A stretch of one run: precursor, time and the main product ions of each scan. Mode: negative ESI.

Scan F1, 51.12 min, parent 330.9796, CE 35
149.973 7
174.896 7
267.260 8
269.325 19
270.744 10
285.046 49
286.983 24
295.168 7
312.351 14
313.216 100

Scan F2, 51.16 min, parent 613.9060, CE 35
331.331 20
463.103 16
486.095 29
518.055 29
556.351 48
567.378 40
578.899 43
595.539 100
596.632 22
604.694 56

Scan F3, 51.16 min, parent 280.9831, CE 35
177.112 3
193.124 7
197.103 5
220.067 3
222.823 9
235.113 36
237.113 69
238.862 5
263.073 100
265.175 67

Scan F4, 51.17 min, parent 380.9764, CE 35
312.894 50
323.126 40
334.229 39
335.152 58
337.188 87
345.301 32
345.972 30
361.153 22
362.222 41
363.112 100

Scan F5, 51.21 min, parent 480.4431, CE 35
255.180 27
281.004 76
331.143 20
350.107 60
374.959 22
411.864 24
417.471 39
434.050 38
434.833 45
461.959 100

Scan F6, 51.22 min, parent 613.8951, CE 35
425.392 53
524.072 34
529.071 81
555.887 64
566.444 36
567.420 79
569.947 73
595.346 46
596.006 100
604.912 34

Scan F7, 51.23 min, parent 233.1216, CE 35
215.146 100

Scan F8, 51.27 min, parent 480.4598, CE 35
196.185 60
281.092 73
291.992 84
330.951 100
416.785 59
433.681 77
435.661 56
437.425 82
444.293 62
461.748 36

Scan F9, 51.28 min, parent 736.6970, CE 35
522.272 49
542.774 23
573.223 29
672.693 73
684.391 64
692.910 30
695.538 52
704.016 29
717.946 100
727.590 30

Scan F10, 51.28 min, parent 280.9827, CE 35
132.144 3
205.154 3
213.148 5
235.102 24
237.052 63
244.892 4
249.127 6
253.001 13
263.072 93
265.142 100

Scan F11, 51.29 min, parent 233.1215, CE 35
215.159 100
217.120 4

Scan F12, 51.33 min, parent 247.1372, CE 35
203.041 4
229.084 100

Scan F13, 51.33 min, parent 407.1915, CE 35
198.914 22
305.212 16
311.065 50
312.162 15
339.070 30
345.131 20
347.249 23
361.136 74
363.212 58
389.101 100

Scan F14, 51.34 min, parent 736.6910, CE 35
391.360 22
496.842 30
602.850 33
653.202 35
704.963 62
710.029 62
713.234 100
716.838 47
718.137 64
718.870 32

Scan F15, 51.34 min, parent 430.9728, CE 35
169.037 71
236.963 31
295.020 29
351.294 30
362.925 34
369.022 97
385.201 100
386.952 86
387.962 44
414.708 57

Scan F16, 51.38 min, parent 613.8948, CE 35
383.187 15
462.044 18
535.558 27
555.719 16
565.090 23
568.174 100
578.005 53
582.193 21
594.824 17
595.884 98

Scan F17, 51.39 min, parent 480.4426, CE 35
275.178 33
331.144 40
406.771 35
419.103 40
434.209 100
436.103 52
437.193 34
444.152 38
460.184 42
462.978 42

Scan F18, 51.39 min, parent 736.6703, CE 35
438.022 68
590.768 57
614.521 27
662.278 59
693.833 37
696.334 33
704.104 100
713.089 48
717.074 62
727.755 92

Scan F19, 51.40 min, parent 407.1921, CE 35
263.033 35
293.022 35
310.950 29
361.266 100
362.725 60
363.338 30
371.138 64
372.827 30
388.984 83
392.135 62

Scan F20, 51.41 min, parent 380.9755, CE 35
230.785 18
237.086 16
285.009 49
313.302 25
333.348 29
334.085 31
335.241 97
337.175 54
345.281 27
362.676 100

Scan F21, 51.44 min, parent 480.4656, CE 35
169.008 40
281.191 100
331.132 41
384.188 42
412.048 57
419.943 27
434.121 58
444.261 54
461.737 63
471.785 45

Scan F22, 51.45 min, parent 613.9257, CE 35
287.150 14
408.226 14
455.088 11
545.996 16
551.840 18
569.497 15
571.222 15
578.966 100
586.468 14
596.080 27

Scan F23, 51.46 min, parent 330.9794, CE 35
234.990 9
257.129 13
258.985 8
269.145 14
284.931 65
287.023 29
292.976 12
295.230 14
312.088 8
313.235 100

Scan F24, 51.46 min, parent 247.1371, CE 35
229.238 100
230.979 4

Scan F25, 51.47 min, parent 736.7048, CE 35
452.025 32
537.141 27
635.917 46
670.425 89
690.067 44
690.785 48
696.052 33
704.967 36
714.501 59
718.425 100

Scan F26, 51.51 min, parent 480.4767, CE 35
219.132 43
342.134 42
377.128 39
395.066 52
413.046 35
418.674 44
433.435 62
434.318 100
462.055 70
471.348 68

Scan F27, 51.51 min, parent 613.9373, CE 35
323.222 38
386.012 51
515.228 45
546.011 90
570.568 48
572.961 100
581.724 37
594.730 81
595.419 52
597.694 83

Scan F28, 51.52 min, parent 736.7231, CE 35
365.830 24
455.042 25
635.614 17
646.417 100
659.769 46
668.661 23
689.819 82
697.812 30
716.902 23
718.679 69

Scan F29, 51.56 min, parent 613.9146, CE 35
499.354 30
523.816 25
539.527 33
567.267 100
570.664 46
586.525 24
590.822 44
593.469 49
595.837 59
604.140 27

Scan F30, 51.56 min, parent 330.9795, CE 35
180.867 15
235.031 24
263.289 12
269.312 12
271.151 33
285.129 65
287.179 16
295.262 16
299.312 14
313.174 100

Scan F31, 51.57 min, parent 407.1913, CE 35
203.247 17
311.018 48
316.848 11
355.040 11
361.191 100
362.945 30
367.058 14
371.172 12
373.412 16
389.107 73

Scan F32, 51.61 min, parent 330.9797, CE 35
171.178 3
212.955 11
229.993 5
234.930 26
285.078 43
286.961 23
295.240 5
312.110 17
313.244 100
327.357 7

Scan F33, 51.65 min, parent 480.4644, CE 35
331.078 35
417.011 58
420.155 24
427.515 58
434.046 57
435.966 47
439.952 25
442.182 45
443.989 66
462.026 100

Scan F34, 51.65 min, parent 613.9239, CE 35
332.970 31
492.523 36
514.155 31
516.965 26
539.558 30
562.286 27
567.733 100
574.409 26
591.713 63
595.613 54

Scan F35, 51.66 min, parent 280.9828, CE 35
96.916 4
194.130 8
219.123 4
235.120 23
237.082 52
238.008 5
262.003 6
263.118 76
265.065 100
276.976 3

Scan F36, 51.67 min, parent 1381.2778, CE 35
1021.414 56
1337.627 100
1362.512 67

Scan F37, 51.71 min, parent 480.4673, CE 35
281.058 100
354.019 41
409.422 71
437.209 60
443.953 46
459.427 69
461.166 42
462.753 74
463.403 66
464.818 44

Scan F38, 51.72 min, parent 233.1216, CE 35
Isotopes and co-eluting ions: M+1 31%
215.063 100

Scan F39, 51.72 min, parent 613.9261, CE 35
353.022 37
496.323 39
552.184 34
567.677 45
569.696 39
581.576 52
585.390 100
591.070 90
591.842 37
595.332 61

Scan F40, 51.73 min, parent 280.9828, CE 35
209.226 5
215.015 3
234.979 43
236.893 71
238.941 5
249.164 4
252.299 5
253.134 4
263.045 89
265.108 100

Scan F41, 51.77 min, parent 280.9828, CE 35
208.253 4
212.002 2
235.085 47
237.120 65
247.292 2
251.071 5
263.050 97
265.118 100

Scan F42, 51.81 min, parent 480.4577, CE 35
168.791 23
191.156 25
219.128 24
282.728 21
405.823 21
413.421 28
434.161 44
435.152 38
461.762 100
462.557 28

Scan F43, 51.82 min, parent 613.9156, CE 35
281.934 49
344.097 50
421.190 43
529.842 42
558.081 65
577.432 52
581.642 77
582.709 42
591.690 44
595.869 100

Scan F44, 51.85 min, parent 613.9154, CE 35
376.283 9
524.143 17
567.435 79
568.501 36
569.794 100
582.828 34
594.053 18
595.370 44
596.575 70
604.708 29

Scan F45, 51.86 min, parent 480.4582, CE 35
281.091 42
331.020 53
384.052 100
407.048 58
434.065 58
435.194 95
435.826 38
436.881 72
461.275 100
462.242 75

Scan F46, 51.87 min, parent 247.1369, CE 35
229.117 100

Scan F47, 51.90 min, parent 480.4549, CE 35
330.763 25
356.990 38
392.335 82
434.038 100
434.876 44
436.381 48
437.320 64
446.378 30
461.956 39
470.921 28

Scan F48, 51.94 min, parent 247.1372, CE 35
201.050 3
203.039 2
211.111 3
229.207 100
231.244 4

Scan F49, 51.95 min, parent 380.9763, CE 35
119.006 22
126.951 25
268.051 20
285.241 31
320.298 30
335.143 54
337.138 66
345.336 37
362.279 100
363.351 66

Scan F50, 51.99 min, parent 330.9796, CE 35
234.967 47
263.245 17
268.095 7
269.137 16
271.109 8
284.921 69
286.113 12
297.193 12
313.219 100
315.261 11

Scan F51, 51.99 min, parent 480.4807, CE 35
281.192 62
330.966 35
334.912 43
411.927 25
412.981 28
434.286 63
444.184 42
448.484 100
461.042 40
461.934 35

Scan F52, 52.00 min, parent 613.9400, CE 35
441.828 58
506.006 27
513.183 36
522.069 25
552.846 46
557.081 53
567.378 70
569.009 53
586.999 66
595.552 100

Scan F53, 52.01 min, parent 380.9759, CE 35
119.151 21
203.144 29
301.169 25
321.309 27
333.245 22
335.305 100
337.230 59
345.281 58
363.113 39
364.954 28

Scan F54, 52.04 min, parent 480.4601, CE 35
281.209 78
331.162 57
331.968 33
411.047 37
420.073 45
434.124 100
436.803 57
442.096 44
461.769 67
462.436 81

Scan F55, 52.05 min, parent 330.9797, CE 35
234.952 13
267.216 7
269.332 10
285.169 38
286.992 23
290.966 9
295.319 13
301.276 7
313.255 100
315.824 6

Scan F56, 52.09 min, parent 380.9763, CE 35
230.993 14
254.715 18
293.303 21
313.227 27
321.257 44
335.182 40
336.417 34
337.086 30
344.130 16
363.213 100

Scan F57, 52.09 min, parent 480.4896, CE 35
412.481 90
417.311 40
419.288 38
434.259 74
435.242 75
443.052 35
445.329 29
461.687 44
462.785 100
471.421 36

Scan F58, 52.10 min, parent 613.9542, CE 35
496.457 61
545.891 80
547.199 68
570.105 100
575.522 63
582.677 59
587.751 83
591.040 50
593.999 51
608.241 46

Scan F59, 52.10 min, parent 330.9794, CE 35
148.883 5
154.855 5
181.061 5
234.894 14
262.977 11
269.258 18
271.161 6
285.048 10
287.250 30
313.070 100

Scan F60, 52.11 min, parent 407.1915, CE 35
263.283 23
310.960 40
319.034 24
360.887 96
362.849 36
366.994 38
372.873 67
388.757 35
389.441 100
397.823 22

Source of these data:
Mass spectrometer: LTQ-FT (Thermo Fisher Scientific)
This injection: a blank or control run
Project: LC-MS analysis of parsley
Repository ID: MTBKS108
